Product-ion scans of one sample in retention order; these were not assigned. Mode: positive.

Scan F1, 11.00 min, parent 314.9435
top, 50-100%	84.9603, 236.8781, 250.9010, 268.9117
high, 20-50%	139.0867, 194.9107, 212.9214, 218.8681, 220.8868, 222.9095, 224.9216, 241.9149, 248.9004, 251.9032, 266.9108, 269.9112, 270.9071, 308.9055, 309.9002
mid, 5-20%	102.9717, 208.8868, 240.9205, 242.9364, 246.8662, 249.9085, 252.9001, 264.8772, 293.9033

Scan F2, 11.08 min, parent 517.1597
top, 50-100%	251.0801, 517.1602
high, 20-50%	163.0299, 273.0686
mid, 5-20%	103.0765, 140.8346, 142.8151, 184.0187, 223.2520, 246.9002, 252.0881, 299.0679, 317.0932, 348.9416, 361.1212
low, 0-5%	77.0661

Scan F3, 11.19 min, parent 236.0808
top, 50-100%	213.9226
high, 20-50%	155.0702, 201.9226, 236.0805
mid, 5-20%	84.9610, 111.0456, 113.9653, 155.9768, 163.0278, 169.9328, 173.0833, 183.9121, 193.0972, 203.9386, 214.0857, 214.9268, 219.9333, 231.9331
low, 0-5%	83.0502, 83.0866, 156.0753, 159.0346, 159.0697, 181.0393, 185.9305, 213.8934, 214.0683, 226.8959

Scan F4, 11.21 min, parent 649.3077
top, 50-100%	155.0702
high, 20-50%	173.0832, 217.1106
mid, 5-20%	111.0453, 156.0749, 649.3087
low, 0-5%	83.0506, 84.0817, 107.9377, 140.9566, 178.9055, 210.0087, 218.1126, 323.1407, 359.7083, 377.7751, 470.3676, 637.0123

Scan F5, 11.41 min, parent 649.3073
top, 50-100%	155.0702
high, 20-50%	173.0834
mid, 5-20%	83.0504, 111.0454, 217.1098, 331.0979, 349.3820, 649.3129
low, 0-5%	96.0562, 261.1362, 372.8310

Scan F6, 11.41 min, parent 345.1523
top, 50-100%	345.1523
mid, 5-20%	155.0722, 173.0827, 322.8697
low, 0-5%	84.9609, 93.9514, 167.8620, 180.2237, 217.1088, 237.9821, 343.4195

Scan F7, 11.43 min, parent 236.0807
top, 50-100%	213.9225
high, 20-50%	201.9225
mid, 5-20%	155.0701, 163.0301, 169.9328, 183.9121, 203.9384, 214.9225, 219.9330, 231.9334, 236.0803
low, 0-5%	111.0453, 173.0809, 185.9304, 193.1000, 213.8938, 214.0859, 232.9348

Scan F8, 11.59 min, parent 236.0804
top, 50-100%	213.9225
high, 20-50%	169.9327, 201.9225
mid, 5-20%	155.0701, 163.0278, 183.9121, 185.9282, 203.9413, 214.0859, 214.9264, 219.9332, 231.9330, 236.0804
low, 0-5%	111.0457, 156.0756, 173.0811, 186.9380, 193.0997, 195.9153, 213.8941

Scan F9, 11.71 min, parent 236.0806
top, 50-100%	213.9225
high, 20-50%	169.9327, 183.9119, 201.9225, 203.9381
mid, 5-20%	155.0724, 163.0277, 214.0854, 214.9261, 219.9333, 231.9331, 236.0804
low, 0-5%	84.9611, 111.0452, 173.0833, 181.0649, 185.9275, 186.9388, 193.1002, 213.8935

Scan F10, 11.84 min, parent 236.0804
top, 50-100%	213.9225
high, 20-50%	203.9383
mid, 5-20%	155.0723, 163.0278, 169.9327, 183.9120, 185.9279, 201.9227, 214.0856, 214.9263, 219.9364, 231.9331, 236.0843
low, 0-5%	84.9611, 111.0455, 159.0688, 173.0833, 193.0973, 213.8945

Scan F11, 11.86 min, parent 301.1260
top, 50-100%	301.1257
mid, 5-20%	224.9000, 251.8893, 254.8516, 269.8549, 277.8676
low, 0-5%	84.9608, 90.0055, 96.1261, 149.8703, 155.0733, 177.2181, 206.8894

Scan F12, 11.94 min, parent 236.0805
top, 50-100%	213.9225
high, 20-50%	169.9328, 183.9122, 201.9226, 203.9385, 236.0805
mid, 5-20%	155.0702, 163.0301, 173.0832, 185.9306, 214.0886, 214.9268, 219.9331, 231.9327
low, 0-5%	84.9610, 111.0456, 156.0747, 181.0395, 193.0995

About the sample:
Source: Homo sapiens
Mass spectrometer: Q Exactive
Study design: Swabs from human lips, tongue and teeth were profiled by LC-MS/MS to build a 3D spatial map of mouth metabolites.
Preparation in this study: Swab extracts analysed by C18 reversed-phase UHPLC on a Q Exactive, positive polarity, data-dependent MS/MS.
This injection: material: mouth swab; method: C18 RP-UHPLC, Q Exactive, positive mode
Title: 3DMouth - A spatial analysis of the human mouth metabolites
